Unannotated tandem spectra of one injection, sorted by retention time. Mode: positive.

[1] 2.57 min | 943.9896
#Peak m/z	relative abundance
943.9952	100
570.5902	21
449.1690	19
639.4402	19
457.2045	17
940.9048	17
659.0600	16
417.0969	16
718.5364	15
591.6046	15
643.0694	15
814.9756	15
822.1148	14
637.1548	13
902.1039	13
480.4824	13
681.0830	12
690.9933	12
372.0584	12
463.0705	11
884.3575	11
481.1278	11

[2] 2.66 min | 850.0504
#Peak m/z	relative abundance
808.0008	100
563.5183	11
495.1942	11
616.0438	10
327.1567	10
638.0623	9
336.1027	9
706.9709	8
675.9855	8
623.1824	8
826.8097	8
263.9790	8
436.0732	8
487.5692	7
666.1311	7
809.0190	7
343.1105	7
539.0402	7
614.1168	7
636.0309	7
491.1130	6
614.0599	6

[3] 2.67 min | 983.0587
#Peak m/z	relative abundance
922.0170	100
429.1833	22
717.1713	17
481.0626	16
800.5757	15
410.1198	15
285.1683	14
736.1628	13
498.5023	12
613.1813	12
625.1102	12
662.5208	12
610.5376	12
294.9687	12
265.1342	12
701.1716	12
561.0934	11
441.1440	11
341.1410	11
603.8875	11
493.3914	11
668.5711	10

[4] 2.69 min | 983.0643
#Peak m/z	relative abundance
922.0078	100
923.0194	38
437.0364	24
684.9202	21
365.1284	20
840.1662	19
695.0643	19
698.2203	19
399.1281	19
697.4566	18
327.1825	16
491.2226	16
633.9734	15
793.9869	15
833.1270	14
493.2057	14
757.2804	14
654.1964	14
846.0150	14
636.1378	13
928.8578	13
749.1208	13

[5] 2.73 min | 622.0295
#Peak m/z	relative abundance
622.0255	100
540.0073	24
360.0179	17
534.1035	15
407.1375	15
413.0917	15
393.1893	14
355.1960	14
309.1266	14
362.9909	13
461.0694	13
363.1191	13
206.9690	12
538.1841	12
475.9950	12
317.0614	12
294.1302	12
374.1218	12
272.0508	11
301.0949	11
367.1373	11
454.9415	11

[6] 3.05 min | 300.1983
#Peak m/z	relative abundance
216.1240	100
207.1014	37
191.1048	33
223.0922	31
177.0557	24
202.1078	24
203.1133	24
181.0825	23
208.0389	23
281.0223	22
203.0781	22
300.2009	21
198.0218	20
263.0227	20
209.1212	20
298.1771	19
265.1400	17
165.0453	17
235.1253	17
247.1054	16
257.1482	16
186.0929	16

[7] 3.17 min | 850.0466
#Peak m/z	relative abundance
808.0037	100
808.9954	31
335.1130	12
547.1205	10
560.7122	8
660.1558	8
808.0847	8
323.1008	8
523.1033	8
440.9833	8
499.0300	8
529.2559	7
839.1918	7
595.3005	7
297.2133	7
439.0521	7
599.0610	7
575.0550	7
529.9436	6
461.0717	6
821.9404	6
401.1610	6

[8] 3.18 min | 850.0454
#Peak m/z	relative abundance
808.0037	100
809.0082	29
810.0123	15
566.1263	13
371.1275	12
475.0304	11
593.7150	11
647.6808	11
522.5512	11
309.1690	11
409.1459	11
457.1457	11
535.2921	11
311.1562	10
613.1027	10
461.1056	10
193.0392	9
315.1243	9
448.0923	9
493.1316	9
531.1445	9
204.0817	9

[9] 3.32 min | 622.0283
#Peak m/z	relative abundance
622.0323	100
321.1437	24
413.9680	19
275.0482	18
267.1286	17
339.1825	17
423.3568	16
337.1206	15
303.2003	14
522.1305	14
493.7033	14
430.6636	14
358.1607	14
395.1091	13
349.1630	13
533.2405	13
263.1648	13
457.1074	13
342.2359	13
474.1992	13
308.1538	12
261.1090	12

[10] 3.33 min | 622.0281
#Peak m/z	relative abundance
622.0259	100
351.1476	31
567.7311	28
619.3704	27
540.0084	25
337.1624	22
312.0435	22
367.1459	22
376.0809	21
353.1565	20
323.1874	20
558.0166	20
603.1697	20
289.1496	20
360.1193	19
339.2339	18
499.1528	18
365.1963	17
227.1286	17
273.0569	17
455.9913	17
267.1375	16

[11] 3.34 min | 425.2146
#Peak m/z	relative abundance
425.2162	100
423.2015	33
243.0971	19
374.1556	18
407.2129	18
267.1747	17
185.0971	16
339.0599	16
265.0983	16
193.0875	15
199.0382	15
189.0921	14
326.1327	14
241.0649	14
332.1741	14
197.1075	14
331.0299	13
295.0344	13
279.0799	13
373.1723	13
374.1331	13
201.1203	12

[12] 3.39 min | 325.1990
#Peak m/z	relative abundance
325.1959	100
249.1453	23
307.1822	22
279.1521	22
186.0266	20
306.1117	19
272.1388	19
233.1227	18
245.0443	18
190.1077	17
301.1372	17
228.0646	17
222.0765	17
250.8543	16
237.0765	16
207.1247	16
248.1267	15
249.0811	15
250.9309	14
323.1819	14
242.9606	14
305.1278	14

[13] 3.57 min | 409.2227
#Peak m/z	relative abundance
409.2224	100
391.2118	30
181.1109	22
407.2082	18
213.0889	17
267.1280	16
267.0984	15
321.1183	14
247.1192	13
302.0833	13
365.2275	13
290.1712	13
304.1003	12
327.1569	12
261.1258	12
280.9642	12
271.2116	12
237.0715	12
231.0844	12
389.1868	11
336.1956	11
266.1591	11

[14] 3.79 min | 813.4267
#Peak m/z	relative abundance
423.2895	100
451.2856	56
503.3293	42
377.1940	35
441.2984	34
485.3160	32
495.1242	29
318.0589	28
642.5538	27
469.3103	25
424.2922	25
397.1491	24
401.0468	24
701.3263	24
438.3002	23
399.2667	23
651.0857	21
269.1627	21
447.1535	20
653.1868	20
191.1033	20
393.2814	20

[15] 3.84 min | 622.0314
#Peak m/z	relative abundance
622.0267	100
475.9837	26
558.0137	23
205.0484	17
514.1832	14
585.2404	14
319.0938	13
604.3447	13
540.0029	13
303.1133	13
374.1687	12
376.1896	12
561.0555	12
313.0625	12
247.1258	11
399.6629	11
541.0044	11
527.2787	10
584.2223	10
369.6667	10
585.2023	10
588.2794	10

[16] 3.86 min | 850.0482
#Peak m/z	relative abundance
807.9984	100
810.0181	22
437.2204	12
465.1331	10
479.2544	9
406.2595	9
784.1923	9
378.6699	9
496.0920	9
411.6924	8
485.2886	8
229.1410	8
364.1358	8
410.1509	8
555.2822	8
599.2251	8
461.1330	8
595.6971	8
439.2350	7
356.1101	7
411.2275	7
641.7231	7

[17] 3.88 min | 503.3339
#Peak m/z	relative abundance
503.3398	100
485.3286	70
467.3242	56
486.3362	33
468.3177	27
193.1223	24
273.1412	23
487.3399	22
203.1409	21
345.1616	15
385.1947	15
294.1755	14
177.1322	14
421.1886	13
215.1513	13
343.2035	13
201.0980	13
440.2644	13
501.2818	13
357.1216	13
290.0146	13
466.2679	12

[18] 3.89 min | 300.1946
#Peak m/z	relative abundance
300.1955	100
198.1385	10
203.1215	10
217.1938	8
225.9820	8
238.1177	8
281.0730	8
233.0468	8
179.1055	8
182.9561	7
199.1454	7
230.0280	7
255.1184	6
298.3387	6
192.9117	6
227.0590	6
275.0564	6
240.1607	6
229.1255	6
232.9977	5
269.1383	4
285.1779	3

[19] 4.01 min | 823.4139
#Peak m/z	relative abundance
515.2997	100
497.2866	69
516.3134	51
378.1568	28
518.3224	23
451.2814	23
517.3082	23
635.5858	22
557.7147	21
601.6580	21
375.1885	21
421.2635	21
465.1478	21
588.9626	21
499.3019	20
535.1512	20
411.2820	19
437.2741	18
469.3403	18
229.0726	18
568.2100	18
485.2874	18

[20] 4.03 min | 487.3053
#Peak m/z	relative abundance
309.1139	100
310.1158	18
264.8831	15
193.1223	14
487.3042	14
423.1744	14
315.1762	13
387.2789	13
175.1176	13
186.1047	13
227.1147	13
217.1323	12
435.2866	12
485.2711	12
255.1687	12
341.1386	12
297.0901	11
369.1221	11
484.2768	11
281.0818	11
317.1837	11
395.2591	11

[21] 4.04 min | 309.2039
#Peak m/z	relative abundance
309.2056	100
168.0706	20
174.0965	20
252.1076	20
205.0888	19
251.0943	18
230.0919	18
185.0935	17
173.0969	15
243.2298	15
245.0788	15
189.1320	14
303.0825	14
243.0983	13
214.1144	13
279.0300	13
237.1001	12
223.0008	12
247.1166	12
231.1670	11
231.1322	11
222.9659	10

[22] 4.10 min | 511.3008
#Peak m/z	relative abundance
511.3018	100
453.2599	59
509.2677	19
347.2172	18
454.2825	15
372.1837	15
174.1332	14
461.2612	12
260.0892	12
430.3061	12
508.3169	12
170.0835	11
339.2507	11
251.1980	11
299.1779	11
281.1267	11
507.5013	10
243.0522	10
215.1443	10
277.1594	10
239.1840	10
406.1489	10

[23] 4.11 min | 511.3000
#Peak m/z	relative abundance
511.2994	100
453.2601	34
331.1871	26
173.1383	24
459.1648	23
329.1781	22
240.1014	20
366.1819	20
271.2042	19
454.2714	19
215.1001	18
307.2369	17
275.1772	16
259.1730	15
339.2262	15
451.2736	15
329.1062	15
494.3435	15
255.1483	15
508.3075	15
185.0897	14
458.2635	14

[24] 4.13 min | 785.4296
#Peak m/z	relative abundance
423.2899	100
441.2972	95
424.2917	62
457.2887	32
459.3023	23
475.2923	21
203.0757	17
442.2979	16
421.2668	16
603.3606	15
195.1413	15
525.2725	15
377.2852	14
498.1316	14
415.1711	14
548.7239	14
211.1175	13
512.3120	13
588.3635	13
343.0707	13
394.1474	13
327.2240	13

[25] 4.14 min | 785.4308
#Peak m/z	relative abundance
423.2880	100
457.2918	33
441.2945	33
384.1065	24
459.3020	24
219.0610	22
355.2526	21
448.2640	19
371.1896	19
517.3114	17
195.1367	16
342.2150	16
633.7233	16
196.1404	15
403.1001	15
696.8438	15
411.2342	15
421.2799	15
354.2538	15
571.1030	14
245.1626	14
405.1895	14

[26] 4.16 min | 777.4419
#Peak m/z	relative abundance
777.4410	100
469.3309	32
470.3379	11
187.1453	7
417.3125	7
421.3071	5
423.2794	5
629.2569	5
356.1239	4
537.1418	4
471.2674	4
501.1822	4
631.3801	4
665.3356	4
471.3349	4
590.3037	4
291.1662	4
451.3372	4
741.3380	4
343.1116	4
433.1784	4
441.1533	3

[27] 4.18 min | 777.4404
#Peak m/z	relative abundance
777.4420	100
469.3288	29
470.3271	9
471.3424	8
453.2864	6
435.3224	6
289.0727	5
593.4256	5
583.6329	5
451.3106	5
348.1143	5
358.0338	5
424.1649	5
543.0908	5
199.0552	4
228.1755	4
693.9866	4
486.2036	4
696.2424	4
548.5486	4
360.1056	4
503.2167	4

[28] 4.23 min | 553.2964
#Peak m/z	relative abundance
553.2997	100
551.2778	36
203.1044	19
190.1298	19
359.1049	18
375.1608	17
533.3083	17
283.0820	16
315.1801	16
465.2308	16
509.2272	15
231.0174	15
385.2378	15
536.2368	15
186.0149	14
289.1267	14
387.0926	14
500.2728	14
478.6660	13
517.2865	13
406.2206	13
469.2543	13

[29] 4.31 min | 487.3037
#Peak m/z	relative abundance
191.1419	100
353.2489	74
319.2025	66
187.1468	65
355.2226	64
189.1627	62
453.3384	60
239.1429	54
286.1890	53
349.2270	52
274.1534	51
485.2094	49
313.2119	47
467.3216	47
268.1812	46
208.1516	45
301.1735	45
172.0897	44
387.3133	44
272.1644	43
173.0799	43
471.2634	42

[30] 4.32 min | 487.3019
#Peak m/z	relative abundance
487.3049	100
453.3438	13
229.1279	10
180.0934	8
235.1469	8
259.1281	8
276.1189	7
319.2098	7
199.1482	7
237.0840	7
313.1738	7
285.1844	7
353.2424	7
393.2735	7
271.1298	7
297.1902	7
231.1402	6
271.1642	6
281.1868	6
213.1314	6
320.1312	6
471.2854	6

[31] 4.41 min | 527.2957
#Peak m/z	relative abundance
469.2535	100
527.3014	85
525.3143	44
470.2654	34
525.2383	16
525.2679	15
225.1181	15
418.1776	15
435.1633	15
269.1492	14
205.1206	13
371.2208	12
287.0555	12
334.1674	12
395.1891	12
313.1102	12
244.1762	12
266.1646	11
357.2032	11
485.3047	11
223.1111	11
406.2203	11

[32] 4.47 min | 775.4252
#Peak m/z	relative abundance
471.3407	100
775.4276	78
469.3348	35
467.3191	27
385.1231	22
453.3385	21
341.1370	19
468.3589	19
723.7463	17
470.3388	15
501.7851	15
579.0919	15
685.3892	14
339.2328	14
359.0249	14
468.3169	14
694.0005	14
229.1015	14
369.1924	14
441.2636	14
680.2699	13
503.3293	13

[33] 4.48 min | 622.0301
#Peak m/z	relative abundance
622.0309	100
275.1247	11
540.0082	10
563.2857	10
524.7679	9
435.0129	9
461.0829	9
604.2887	8
255.0929	8
408.1638	8
313.1360	8
490.0772	7
603.3410	7
521.2362	7
232.0727	7
307.1863	7
400.2892	7
604.2435	7
620.2653	6
351.2494	6
503.1630	6
299.0569	6

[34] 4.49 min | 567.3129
#Peak m/z	relative abundance
567.3142	100
449.2458	11
501.2080	10
439.2531	8
494.2601	8
279.0954	7
399.1689	7
488.2143	7
367.1477	7
411.2116	7
501.2608	7
221.1485	7
227.1411	7
372.1799	7
219.1691	6
449.2163	6
277.1382	6
267.1061	6
322.0738	6
265.0329	6
377.2933	6
420.0732	6

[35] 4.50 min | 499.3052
#Peak m/z	relative abundance
499.3005	100
497.2904	79
187.1502	72
189.1294	67
317.1576	65
497.2343	55
484.2767	42
247.0822	40
237.0279	39
303.2219	39
483.3034	39
497.3221	39
295.1842	39
371.2278	39
319.1970	37
231.1383	37
259.1347	37
483.2417	36
479.2801	36
455.3064	35
398.2396	33
225.1286	33

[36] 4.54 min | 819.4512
#Peak m/z	relative abundance
819.4573	100
815.4295	25
351.1705	16
324.0533	16
817.4639	15
329.2118	15
514.1750	15
440.2090	14
359.1104	14
416.6843	14
444.2742	13
469.3429	13
369.1661	13
455.2520	13
669.3422	13
364.2236	12
485.2832	12
712.3369	12
267.1767	12
279.1712	12
817.4241	12
429.4901	11

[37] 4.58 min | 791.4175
#Peak m/z	relative abundance
453.3001	100
454.3033	31
467.3358	13
455.3051	13
451.3186	9
437.3052	7
486.3387	6
485.3243	6
468.3173	6
385.2602	6
515.3159	6
439.3187	5
483.3374	5
426.2407	4
212.0575	4
641.3464	4
443.3374	4
487.3476	4
266.0912	3
304.1176	3
465.3081	3
486.1587	3

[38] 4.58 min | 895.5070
#Peak m/z	relative abundance
437.3430	100
455.3544	60
419.3263	47
225.0774	33
187.1514	27
617.3981	23
201.1587	21
539.2329	19
395.1530	19
297.2234	18
501.3936	18
438.3613	17
253.1987	17
700.1819	17
489.3188	16
558.2318	16
201.0609	16
425.3398	16
880.8043	16
415.2415	16
808.0018	16
439.2506	15

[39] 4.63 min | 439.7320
#Peak m/z	relative abundance
337.1870	100
410.2121	42
337.6849	30
419.2173	22
346.1840	21
428.2178	19
338.1896	17
419.7194	13
410.7245	12
428.7203	11
437.3387	10
430.2201	9
339.6984	9
355.1915	8
231.1411	7
409.1965	7
346.6885	7
269.1812	6
339.1959	6
401.2120	5
201.0112	5
201.1715	5

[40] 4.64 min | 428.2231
#Peak m/z	relative abundance
337.1852	100
337.6893	19
410.2142	14
428.2258	10
346.1879	9
419.2209	9
336.1688	7
354.1885	7
410.7117	7
338.1794	6
418.2041	6
409.1980	6
345.6960	6
354.6919	5
409.7097	5
411.2214	5
303.1933	4
355.1947	4
345.1765	4
185.0179	4
320.1292	4
201.0086	4

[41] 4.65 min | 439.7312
#Peak m/z	relative abundance
337.1839	100
345.1844	41
337.6888	33
427.2139	26
336.1750	25
354.1898	25
410.2145	24
409.2061	23
346.6895	15
418.7076	15
428.7235	13
354.6844	12
338.6918	11
437.3537	11
336.6720	10
428.2291	10
355.1948	10
409.7161	9
339.1913	9
419.2178	9
406.2301	9
410.3546	8

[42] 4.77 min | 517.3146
#Peak m/z	relative abundance
515.3336	100
481.2916	98
517.3190	51
461.2441	44
227.1086	35
455.2756	30
501.3216	30
483.3125	28
217.1202	28
219.1163	27
417.2797	25
241.1371	24
259.1605	22
303.1788	22
271.1396	22
389.2516	22
413.2655	22
335.1282	21
173.1312	21
196.1808	21
327.0981	21
514.2710	21

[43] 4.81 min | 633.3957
#Peak m/z	relative abundance
437.3397	100
455.3526	90
456.3523	35
471.3477	25
472.3458	15
631.3799	15
199.1465	13
235.1743	13
201.1561	12
453.3368	11
187.1651	11
466.2218	10
470.3284	10
233.1996	10
504.7707	10
368.4507	10
299.1036	9
204.1439	9
265.1997	9
306.1991	9
200.1194	8
302.0753	8

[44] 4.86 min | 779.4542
#Peak m/z	relative abundance
471.3457	100
469.3280	34
472.3564	26
455.3546	22
473.3617	19
451.3340	13
453.3304	13
422.1048	12
231.1352	10
255.1424	10
263.1649	10
423.3199	9
258.1424	9
435.3278	9
252.0914	8
319.1653	8
705.2501	8
452.3238	8
470.3287	7
228.1004	7
434.3095	7
777.3749	7

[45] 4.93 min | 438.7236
#Peak m/z	relative abundance
336.1794	100
345.1859	50
336.6772	40
418.2107	25
345.6785	24
409.2019	23
436.3253	21
435.3244	19
232.1409	18
354.1880	16
233.1501	15
201.1625	14
338.1793	14
436.2632	13
208.0893	11
237.1683	10
201.1235	10
351.4013	10
327.6735	10
188.0376	9
418.7207	9
353.1741	9

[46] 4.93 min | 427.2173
#Peak m/z	relative abundance
336.1770	100
336.6833	25
337.1790	21
345.1844	15
409.2013	10
410.2138	8
223.1411	7
363.1542	7
254.0899	7
299.2015	7
393.2195	7
354.1816	7
409.6968	6
185.0115	6
354.6906	6
418.2347	6
410.3162	6
270.1514	5
358.0277	5
203.1859	5
275.2153	5
397.1514	5

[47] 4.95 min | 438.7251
#Peak m/z	relative abundance
336.1758	100
336.6773	44
418.2070	17
426.2111	14
344.1703	13
409.2048	12
427.2206	12
408.6920	12
354.1805	10
417.2029	10
243.1714	10
285.1794	9
353.1885	8
428.2034	8
361.2279	8
321.2067	8
436.2884	8
335.1648	7
272.1551	7
288.1187	7
427.7179	7
355.2542	7

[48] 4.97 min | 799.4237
#Peak m/z	relative abundance
799.4247	100
455.3488	7
456.3493	5
487.3327	4
489.2961	4
797.4171	4
457.1562	3
360.1977	3
724.9123	3
184.0731	3
392.1691	3
470.3267	3
383.2086	3
441.7346	3
481.3037	3
797.9172	3
765.3784	3
763.4525	3
393.2249	3
471.3180	3
650.3832	3
311.1505	2

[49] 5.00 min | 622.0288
#Peak m/z	relative abundance
622.0282	100
619.3363	23
272.1556	16
601.2446	14
620.3208	14
557.1444	14
439.3589	13
571.2484	12
267.0850	11
387.7569	11
387.1791	11
574.6204	11
545.2887	10
376.2089	10
532.9770	10
233.1922	10
449.2171	10
488.0362	9
562.3624	9
309.1642	9
363.1034	9
189.0822	9

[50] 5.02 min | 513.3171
#Peak m/z	relative abundance
513.3138	100
511.3041	29
345.1403	14
242.1423	13
241.1630	12
173.0982	12
189.1614	11
389.2979	11
385.2411	11
465.2059	11
492.1235	10
184.0721	10
339.2030	10
203.1027	10
262.7438	10
259.1762	10
211.1495	10
323.2480	10
387.1808	10
287.1852	10
339.1546	9
416.3057	9

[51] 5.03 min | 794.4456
#Peak m/z	relative abundance
256.0992	100
485.3239	98
274.1064	75
228.1014	75
486.3307	71
469.3254	66
310.1282	47
467.3218	40
449.3067	39
431.2984	33
468.3335	32
540.2870	31
185.0982	29
212.1494	26
292.1204	25
421.3107	24
249.0609	23
234.1599	22
431.1732	21
452.3409	21
470.3400	21
313.1740	21

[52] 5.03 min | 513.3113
#Peak m/z	relative abundance
455.2776	100
456.2841	45
511.3300	39
245.1606	24
511.2934	24
497.3283	23
415.0542	21
291.1928	21
211.1064	20
225.1195	19
425.2848	19
305.1941	19
417.2912	19
208.1228	18
262.1798	18
311.1602	18
268.9181	17
343.2291	17
236.1259	17
259.1286	17
453.2704	16
495.2628	16

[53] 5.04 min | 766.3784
#Peak m/z	relative abundance
228.1020	100
292.1169	67
256.0961	56
310.1281	40
274.1068	33
293.1238	23
393.2375	22
477.1201	21
411.2610	18
229.1030	16
764.1956	16
763.1655	14
250.1124	14
351.1577	11
265.1202	11
430.2641	10
367.2190	10
313.0772	10
483.3033	10
275.1071	9
493.1889	9
207.0930	9

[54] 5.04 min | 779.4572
#Peak m/z	relative abundance
455.3533	100
437.3375	96
469.3301	75
435.3222	46
470.3390	35
453.3340	31
456.3531	29
438.3443	24
454.3299	21
471.3438	21
451.3167	17
474.3689	17
439.3543	16
452.3210	16
289.0866	16
419.3215	15
201.1633	11
473.3466	10
457.3531	9
217.1610	9
310.1354	9
325.0898	9

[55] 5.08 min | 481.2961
#Peak m/z	relative abundance
481.2950	100
479.2897	41
223.1563	32
225.1296	26
385.2704	25
304.0663	22
215.1404	22
421.1792	21
465.3033	21
293.0461	19
365.0737	19
384.1496	19
337.7128	18
249.1309	18
449.2663	18
380.1325	18
201.1298	17
341.2817	17
405.2160	17
263.1174	16
447.2290	16
300.2062	15

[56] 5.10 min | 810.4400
#Peak m/z	relative abundance
292.1180	100
228.1021	92
274.1064	76
310.1270	73
256.0960	48
437.3053	25
311.1303	19
250.1071	17
229.1046	15
293.1205	13
246.1121	12
419.2927	11
275.1115	9
264.1239	8
438.3023	8
483.3116	6
257.1055	5
465.2958	4
312.1392	4
421.3051	4
422.3184	3
439.3162	3

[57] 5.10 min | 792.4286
#Peak m/z	relative abundance
228.1012	100
292.1169	60
310.1261	59
483.3108	39
437.3027	39
311.1319	37
495.3155	34
274.1132	33
469.3305	32
275.1137	27
229.1069	27
451.3190	23
439.3266	20
246.1215	19
445.1701	18
470.3341	18
256.0964	17
299.1977	17
628.6832	17
315.2060	16
264.1228	15
328.1971	15

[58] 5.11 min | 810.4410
#Peak m/z	relative abundance
228.1019	100
310.1273	93
292.1176	85
274.1064	58
256.0974	48
437.3032	25
246.1127	17
275.1137	14
229.1040	14
419.2928	12
311.1333	11
293.1220	11
257.0997	10
455.3136	10
421.3128	9
438.3104	8
264.1218	6
439.3185	6
495.3062	5
483.3011	5
420.2936	4
465.2989	4

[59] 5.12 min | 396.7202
#Peak m/z	relative abundance
228.1038	100
369.1916	16
305.2442	16
217.1373	16
353.2415	14
191.1057	14
333.2197	14
369.2406	14
377.2313	14
392.3265	13
205.1918	13
251.1835	13
337.2146	12
353.2063	12
309.1826	12
257.1671	11
366.2469	11
243.2108	11
229.1036	11
224.1234	10
299.1957	10
237.1761	10

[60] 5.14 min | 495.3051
#Peak m/z	relative abundance
495.3035	100
437.2717	84
439.2781	46
449.2643	31
199.1440	31
438.2658	22
261.1676	19
392.2367	19
493.2753	19
187.1456	19
205.1171	19
476.3261	18
370.1420	17
268.1616	16
477.3300	16
179.0886	15
177.1279	15
336.2613	15
210.1357	15
335.2464	14
420.2434	14
342.1590	14

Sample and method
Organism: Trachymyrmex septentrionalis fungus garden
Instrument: maXis
Method: C18 reversed phase, ESI, maXis Q-TOF
Extract: dichloromethane/methanol
Material: fungus garden
Data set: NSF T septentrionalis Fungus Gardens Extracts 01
